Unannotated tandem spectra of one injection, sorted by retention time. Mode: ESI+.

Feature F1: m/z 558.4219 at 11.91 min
555.3959	1
555.4730	1
558.4227	100

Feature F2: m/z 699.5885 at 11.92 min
184.1737	1
631.4743	1
631.9750	1
632.4696	1
696.4719	2
696.7242	2
696.9789	2
697.2275	1
697.5095	13
697.5719	5
698.0114	10
699.5886	100

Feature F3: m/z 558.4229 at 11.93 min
89.0623	1
133.0867	1
195.1269	2
558.4229	100

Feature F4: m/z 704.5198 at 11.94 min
89.0621	1
133.0895	2
177.1160	1
184.1735	2
327.2084	2
700.5945	3
701.4915	8
701.5931	9
701.8256	9
702.1602	6
702.4932	3
702.5942	2
702.8284	1
704.5200	100

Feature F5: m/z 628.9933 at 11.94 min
85.1031	32
89.0612	37
197.2304	59
241.2567	42
329.3125	89
331.2137	33
563.3868	39
621.4315	100
622.4363	34
625.4581	36
625.9595	35
626.9308	53
627.1802	52
627.4300	53

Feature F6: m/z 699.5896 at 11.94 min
184.1750	1
249.1990	1
329.3130	1
631.4720	2
631.9752	1
696.4750	2
696.7220	3
696.9772	3
697.2236	2
697.5111	10
698.0142	8
699.5897	100

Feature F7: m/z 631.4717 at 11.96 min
629.5097	1
631.4717	100

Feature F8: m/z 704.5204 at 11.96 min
133.0890	1
177.1167	1
184.1731	1
327.2086	1
329.3130	1
700.5954	2
701.4907	5
701.5929	6
701.8250	5
702.1616	4
702.4941	2
702.5900	1
702.8262	1
704.5206	100

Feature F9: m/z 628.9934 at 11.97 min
85.1030	30
89.0617	43
127.1509	31
133.0891	35
197.2310	55
285.2858	29
329.3121	100
447.3041	29
563.3898	33
621.4334	95
622.4374	28
626.9326	47
627.1804	44
627.4348	42

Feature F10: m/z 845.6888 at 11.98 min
842.9177	2
843.2540	2
843.5908	2
843.9236	1
844.1100	1
845.6884	100

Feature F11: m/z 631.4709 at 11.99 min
629.5099	1
631.4713	100

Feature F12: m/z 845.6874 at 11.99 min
842.9182	2
843.2501	2
843.5906	2
843.9203	1
844.1105	1
845.6871	100

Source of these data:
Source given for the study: food metagenome
MS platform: maXis
Study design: Untargeted LC-MS/MS metabolomics of non-fermented liquid foods and beverages such as sauces, juices, milks and sodas, from the Global FoodOmics project. Samples are ethanol extracts of diverse food items, with blanks and a standard mix as controls.
Sample: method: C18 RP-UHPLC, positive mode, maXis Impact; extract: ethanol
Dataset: GFOP - Food - Plate8 normalLQ
